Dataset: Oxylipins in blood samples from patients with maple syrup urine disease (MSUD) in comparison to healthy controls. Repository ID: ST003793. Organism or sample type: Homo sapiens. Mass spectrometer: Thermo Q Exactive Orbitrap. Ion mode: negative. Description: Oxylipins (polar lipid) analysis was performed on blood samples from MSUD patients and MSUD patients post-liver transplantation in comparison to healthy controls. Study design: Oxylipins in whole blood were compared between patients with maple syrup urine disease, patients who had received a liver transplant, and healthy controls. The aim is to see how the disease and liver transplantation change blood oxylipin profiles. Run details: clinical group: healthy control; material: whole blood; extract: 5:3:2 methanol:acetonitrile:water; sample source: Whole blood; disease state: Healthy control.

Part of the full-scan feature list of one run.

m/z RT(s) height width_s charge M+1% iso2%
650.404 313 5.8e4 7 - - -
429.301 313 3.4e5 3 1 34 -
381.232 313 2.7e5 3 1 22 -
620.355 313 1.7e5 3 1 32 -
572.338 313 1.6e5 4 1 30 -
492.345 313 1.6e5 3 1 31 -
391.286 313 1.5e5 7 1 33 -
407.284 313 1.2e5 4 - - -
365.237 313 9.9e4 4 - - -
542.339 313 9.6e4 3 1 31 31
548.335 313 6.9e4 7 - - -
692.451 313 6.9e4 3 1 41 -
772.514 313 1.6e5 5 1 53 -
413.248 313 7.3e4 3 - - -
526.251 313 6.9e4 5 2 53 -
646.410 313 6.1e4 6 - - -
628.363 313 5.8e4 4 - - -
515.374 313 5.6e4 5 - - -
532.305 314 1.1e5 3 - - -
283.228 314 6.4e4 5 - - -
449.327 315 1.9e5 5 1 30 -
369.205 315 6.5e4 2 - - -
580.362 315 1.3e5 4 1 30 -
735.530 315 9.5e4 3 1 51 -
559.306 315 7.5e4 3 - - -
534.281 315 6.4e4 3 - - -
509.289 315 3.5e5 3 - - -
618.378 315 2.5e5 4 1 38 -
425.258 315 1.6e5 3 1 22 -
548.300 315 1.4e5 3 1 27 -
556.305 315 1.2e5 3 - - -
281.212 315 7.7e4 4 - - -
536.336 315 6.5e4 4 - - -
384.258 316 4.5e5 4 1 25 -
770.498 316 1.8e5 4 1 47 -
720.446 316 1.5e5 4 1 41 -
239.059 316 1.3e5 4 - - -
469.284 316 1.0e5 2 - - -
752.399 316 8.1e4 6 1 34 -
692.415 316 8.1e4 3 1 41 -
551.298 316 6.4e4 6 - - -
732.446 316 5.7e4 4 - - -
415.264 316 4.2e5 4 1 24 -
538.352 316 7.7e4 3 1 33 -
313.079 316 6.1e4 3 - - -
530.287 317 2.8e5 3 1 28 -
482.289 317 1.6e5 3 1 24 -
477.224 317 1.5e5 3 1 27 -
152.995 317 6.9e4 4 - - -
632.394 317 2.8e5 9 1 41 -
722.461 317 1.3e5 4 1 42 -
482.325 317 1.1e5 3 1 26 -
393.302 317 6.5e4 6 - - -
674.367 317 5.9e4 8 - - -
520.304 317 3.5e5 4 1 21 -
507.273 317 2.9e5 4 1 25 -
297.244 317 2.7e5 5 1 23 -
706.394 317 9.8e4 4 - - -
508.306 317 7.3e4 3 - - -
557.309 317 6.1e4 5 - - -
299.259 318 9.9e4 4 1 24 -
648.352 319 1.0e5 10 - - -
738.383 319 7.5e4 11 - - -
666.436 319 6.8e4 5 - - -
510.284 319 4.4e5 3 1 24 -
558.333 319 4.0e5 3 1 29 40
620.327 319 8.2e4 3 1 32 -
492.310 319 5.7e4 4 - - -
508.341 319 3.2e5 3 1 31 -
283.264 319 1.0e5 3 - - -
704.337 319 8.6e4 3 1 34 -
381.338 319 8.5e4 3 - - -
644.394 319 8.5e4 8 - - -
650.368 320 1.5e5 4 1 43 -
530.325 320 1.5e5 3 1 29 -
565.315 320 9.7e4 3 1 28 -
717.519 320 5.2e5 3 1 42 11
578.383 320 7.6e4 3 1 34 -
736.369 321 1.1e5 4 1 34 -
636.389 321 2.6e5 3 1 38 -
585.306 321 1.2e5 3 1 31 -
774.529 321 1.2e5 4 1 39 -
622.373 321 9.2e4 4 1 32 -
485.268 321 1.2e5 3 1 34 -
706.358 321 5.7e4 5 - - -
610.373 322 2.4e5 3 1 32 -
782.368 322 9.4e4 3 1 37 -
390.680 322 7.3e4 4 2 50 -
588.368 322 1.9e5 5 1 36 -
750.384 322 1.4e5 5 1 38 -
598.291 323 1.9e5 7 2 58 -
564.368 323 1.2e5 4 1 32 -
594.378 323 7.6e4 3 1 40 -
597.283 323 1.0e5 7 2 58 -
778.415 323 1.0e5 4 1 43 -
339.215 323 7.0e4 2 - - -
612.306 323 5.7e4 8 2 52 -
746.462 323 5.5e4 7 - - -
589.285 323 1.0e5 7 - - -
682.358 323 6.7e4 3 - - -
